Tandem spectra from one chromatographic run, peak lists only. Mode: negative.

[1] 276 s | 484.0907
148.042 | 11 / 229.976 | 6 / 318.996 | 6 / 395.074 | 6
484.086 | 100

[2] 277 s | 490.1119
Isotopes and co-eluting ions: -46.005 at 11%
46.994 | 9 / 132.015 | 9 / 148.047 | 100 / 160.056 | 9
160.068 | 18 / 319.078 | 70 / 484.070 | 18 / 484.101 | 27
484.123 | 9

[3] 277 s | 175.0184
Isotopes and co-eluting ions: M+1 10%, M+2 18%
42.002 | 100 / 57.034 | 50 / 59.013 | 100

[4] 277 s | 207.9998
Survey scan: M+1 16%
46.997 | 100 / 148.049 | 16

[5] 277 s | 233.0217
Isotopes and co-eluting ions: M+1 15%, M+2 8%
46.994 | 8 / 47.000 | 8 / 59.012 | 8 / 61.991 | 100
149.037 | 4

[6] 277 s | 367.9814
46.995 | 80 / 61.989 | 40 / 88.040 | 40 / 89.023 | 20
100.039 | 20 / 102.053 | 20 / 119.034 | 40 / 146.040 | 40
146.054 | 40 / 147.047 | 60 / 148.044 | 100

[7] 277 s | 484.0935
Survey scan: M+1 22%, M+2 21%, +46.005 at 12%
116.070 | 8 / 148.042 | 23 / 153.062 | 8 / 395.054 | 8
415.204 | 8 / 484.088 | 100

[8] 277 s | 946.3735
242.073 | 5 / 484.073 | 5 / 484.104 | 20 / 484.144 | 5
946.360 | 100

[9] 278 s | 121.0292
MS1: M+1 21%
59.009 | 33 / 59.016 | 100 / 61.023 | 67 / 92.026 | 100
93.033 | 33 / 121.033 | 100

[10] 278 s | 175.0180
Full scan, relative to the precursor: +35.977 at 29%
59.014 | 100

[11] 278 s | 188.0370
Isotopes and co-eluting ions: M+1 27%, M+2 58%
42.002 | 50 / 46.995 | 100 / 130.089 | 50

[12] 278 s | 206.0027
46.998 | 100 / 100.042 | 9 / 148.042 | 17

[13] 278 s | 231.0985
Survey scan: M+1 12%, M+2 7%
46.997 | 100 / 47.993 | 33 / 61.988 | 33 / 83.932 | 33
84.044 | 33 / 88.040 | 100 / 98.025 | 33 / 101.067 | 33
112.041 | 100 / 137.070 | 33 / 148.045 | 33 / 149.046 | 33
171.014 | 67

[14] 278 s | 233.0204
59.011 | 19 / 61.990 | 100 / 88.039 | 5 / 145.036 | 5
154.944 | 5

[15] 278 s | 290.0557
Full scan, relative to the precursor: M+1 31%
46.996 | 100 / 59.010 | 50 / 88.039 | 50 / 148.044 | 100
153.996 | 50

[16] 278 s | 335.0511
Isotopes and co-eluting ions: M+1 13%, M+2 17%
46.996 | 90 / 61.989 | 1 / 68.993 | 1 / 72.012 | 1
88.038 | 3 / 96.005 | 1 / 97.009 | 1 / 100.042 | 16
112.980 | 1 / 114.026 | 1 / 148.042 | 100 / 150.037 | 1
164.074 | 3

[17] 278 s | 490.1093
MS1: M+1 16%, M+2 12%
46.997 | 5 / 100.040 | 5 / 148.042 | 100 / 191.083 | 5
319.048 | 5 / 319.073 | 19 / 319.098 | 5

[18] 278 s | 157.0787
58.836 | 1 / 59.014 | 100

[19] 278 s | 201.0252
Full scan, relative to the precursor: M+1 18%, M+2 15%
59.016 | 100

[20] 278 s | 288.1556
46.994 | 25 / 88.042 | 100 / 101.076 | 50 / 115.083 | 25
116.034 | 25 / 116.931 | 25 / 130.085 | 75 / 145.060 | 25
148.032 | 25 / 155.080 | 25 / 157.140 | 25 / 169.095 | 25
186.116 | 50 / 200.138 | 25 / 214.155 | 50

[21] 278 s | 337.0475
46.997 | 100 / 48.991 | 13 / 59.011 | 13 / 88.040 | 13
100.039 | 38 / 111.021 | 83 / 116.032 | 13 / 117.016 | 13
130.086 | 26 / 141.017 | 13 / 148.046 | 71 / 150.047 | 38
192.991 | 13

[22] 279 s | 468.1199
145.059 | 33 / 148.044 | 100 / 187.103 | 33 / 217.112 | 33
218.090 | 33 / 218.111 | 33 / 281.254 | 33 / 288.070 | 33
304.145 | 67 / 319.053 | 33 / 367.089 | 33 / 468.119 | 100

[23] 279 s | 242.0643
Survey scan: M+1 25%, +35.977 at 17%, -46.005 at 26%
59.014 | 38 / 61.989 | 86 / 74.027 | 38 / 78.954 | 13
128.033 | 100

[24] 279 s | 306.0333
46.994 | 37 / 59.008 | 12 / 61.988 | 12 / 100.043 | 25
112.018 | 12 / 148.046 | 100 / 156.036 | 12

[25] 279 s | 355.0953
46.994 | 33 / 59.011 | 67 / 74.025 | 33 / 128.033 | 67
134.013 | 33 / 134.050 | 33 / 148.046 | 100 / 168.032 | 33
235.076 | 67 / 236.074 | 33 / 250.081 | 33 / 266.081 | 33

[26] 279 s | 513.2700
271.140 | 29 / 329.172 | 7 / 341.956 | 7 / 355.034 | 7
424.214 | 7 / 513.271 | 100

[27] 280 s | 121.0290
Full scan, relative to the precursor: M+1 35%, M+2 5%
59.016 | 100 / 61.020 | 60 / 92.028 | 60 / 93.031 | 20
93.039 | 20 / 121.029 | 40

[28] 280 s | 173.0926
136.942 | 100

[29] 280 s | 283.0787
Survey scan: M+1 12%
61.989 | 100

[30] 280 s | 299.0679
46.995 | 20 / 48.991 | 40 / 59.015 | 80 / 61.988 | 100
119.036 | 40 / 128.027 | 20 / 128.038 | 40 / 156.985 | 40
173.017 | 40 / 201.028 | 20 / 217.002 | 40 / 223.021 | 20

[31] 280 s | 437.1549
88.040 | 60 / 144.036 | 60 / 146.077 | 20 / 148.040 | 20
150.018 | 20 / 152.995 | 20 / 166.056 | 20 / 167.044 | 40
170.061 | 20 / 173.081 | 20 / 173.089 | 40 / 184.074 | 20
197.100 | 20 / 216.084 | 20 / 217.048 | 20 / 217.114 | 40
218.103 | 100 / 241.096 | 40 / 258.123 | 60 / 311.102 | 20
343.144 | 20 / 369.137 | 20 / 373.160 | 20 / 401.183 | 40
401.191 | 20

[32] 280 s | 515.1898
96.014 | 33 / 113.035 | 100 / 148.038 | 33 / 156.041 | 33
167.080 | 100 / 189.064 | 100 / 205.997 | 33 / 211.065 | 67
218.098 | 67 / 227.108 | 67 / 281.129 | 33 / 287.071 | 33
319.070 | 33 / 325.113 | 67 / 401.140 | 33 / 513.563 | 33

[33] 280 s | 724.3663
227.115 | 9 / 281.112 | 9 / 351.079 | 9 / 515.178 | 9
515.214 | 9 / 526.256 | 9 / 537.263 | 9 / 537.283 | 9
556.273 | 9 / 692.320 | 9 / 694.299 | 9 / 694.359 | 100
695.348 | 18 / 706.362 | 27 / 724.364 | 18

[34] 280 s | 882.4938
694.351 | 75 / 724.360 | 50 / 784.919 | 25 / 838.455 | 100
838.475 | 25

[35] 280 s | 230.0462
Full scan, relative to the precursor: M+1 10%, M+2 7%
46.997 | 100 / 59.012 | 7 / 61.985 | 4 / 130.088 | 7
148.045 | 11 / 202.033 | 4

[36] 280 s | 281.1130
59.012 | 28 / 61.988 | 100 / 72.015 | 14 / 73.041 | 28
87.054 | 14 / 89.020 | 14 / 101.022 | 14 / 101.047 | 28
119.045 | 14 / 128.032 | 14 / 137.078 | 14 / 163.038 | 14
180.059 | 42 / 187.101 | 14 / 193.093 | 14 / 237.088 | 14

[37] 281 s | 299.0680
48.991 | 25 / 59.013 | 100 / 89.029 | 50 / 100.039 | 25
128.032 | 25 / 128.041 | 25 / 130.081 | 25 / 148.037 | 25
156.995 | 25 / 173.006 | 50 / 173.020 | 50 / 174.989 | 25
217.006 | 25

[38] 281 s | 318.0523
115.015 | 22 / 123.054 | 11 / 128.038 | 100 / 130.086 | 11
157.034 | 11 / 174.987 | 11 / 182.013 | 33 / 187.031 | 22
187.047 | 44 / 217.048 | 11 / 223.021 | 11 / 226.000 | 22

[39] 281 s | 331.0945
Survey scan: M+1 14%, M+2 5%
46.998 | 25 / 74.027 | 3 / 89.025 | 1 / 100.034 | 3
116.033 | 3 / 128.036 | 100 / 148.042 | 36 / 149.044 | 1
160.061 | 5 / 226.000 | 1

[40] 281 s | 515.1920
113.029 | 4 / 113.042 | 4 / 128.035 | 100 / 136.024 | 4
148.045 | 17 / 160.061 | 9 / 167.078 | 4 / 189.070 | 17
211.073 | 9 / 227.111 | 4 / 227.123 | 9 / 281.117 | 4
287.068 | 4 / 325.107 | 4 / 325.123 | 9

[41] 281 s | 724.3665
189.055 | 17 / 189.072 | 17 / 211.067 | 17 / 298.127 | 17
331.089 | 17 / 339.052 | 17 / 342.145 | 17 / 398.999 | 17
526.256 | 34 / 692.338 | 34 / 694.373 | 100 / 695.348 | 17
695.373 | 17 / 706.347 | 34 / 724.360 | 86

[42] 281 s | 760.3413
526.263 | 5 / 537.270 | 5 / 673.465 | 5 / 692.187 | 5
694.318 | 13 / 694.347 | 69 / 695.329 | 5 / 695.381 | 5
706.332 | 14 / 706.385 | 9 / 724.360 | 100 / 724.386 | 67
725.324 | 5 / 725.366 | 9 / 760.341 | 32

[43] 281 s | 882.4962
537.280 | 3 / 673.487 | 3 / 694.336 | 3 / 694.359 | 10
724.326 | 7 / 724.352 | 10 / 724.383 | 7 / 725.396 | 3
760.321 | 3 / 760.352 | 3 / 760.496 | 3 / 838.459 | 7
838.475 | 3 / 839.489 | 3 / 882.493 | 100

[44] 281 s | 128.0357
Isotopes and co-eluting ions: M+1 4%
86.023 | 50 / 128.038 | 100

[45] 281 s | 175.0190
57.032 | 100 / 59.014 | 100

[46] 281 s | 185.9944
63.960 | 100

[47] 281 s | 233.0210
46.997 | 3 / 59.012 | 14 / 61.988 | 100 / 148.042 | 3
154.953 | 3

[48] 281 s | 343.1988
74.026 | 2 / 87.059 | 2 / 88.047 | 2 / 89.023 | 2
116.032 | 2 / 119.034 | 2 / 128.033 | 100 / 129.040 | 2
160.065 | 3 / 283.263 | 2

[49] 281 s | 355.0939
88.035 | 7 / 128.035 | 100 / 148.046 | 7 / 160.060 | 7
168.026 | 14 / 184.002 | 7 / 209.058 | 7 / 222.070 | 7
235.078 | 20 / 250.089 | 14 / 343.191 | 7

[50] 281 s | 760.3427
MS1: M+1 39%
59.010 | 1 / 83.013 | 3 / 89.021 | 1 / 100.036 | 4
101.022 | 3 / 116.032 | 4 / 119.031 | 3 / 128.035 | 100
142.052 | 3 / 142.062 | 1 / 160.051 | 3 / 160.061 | 8
556.267 | 1 / 662.336 | 1 / 673.451 | 1 / 673.506 | 3
694.348 | 7 / 706.326 | 1 / 706.355 | 1 / 724.361 | 11
725.341 | 4 / 725.359 | 1 / 725.393 | 1 / 760.346 | 4

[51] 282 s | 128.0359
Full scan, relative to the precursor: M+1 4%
82.032 | 100

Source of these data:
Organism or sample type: Homo sapiens
Acquired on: ABI Sciex 6600 TripleTOF
Strain: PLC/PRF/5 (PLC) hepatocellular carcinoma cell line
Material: Cultured cells
Genotype: wild type
This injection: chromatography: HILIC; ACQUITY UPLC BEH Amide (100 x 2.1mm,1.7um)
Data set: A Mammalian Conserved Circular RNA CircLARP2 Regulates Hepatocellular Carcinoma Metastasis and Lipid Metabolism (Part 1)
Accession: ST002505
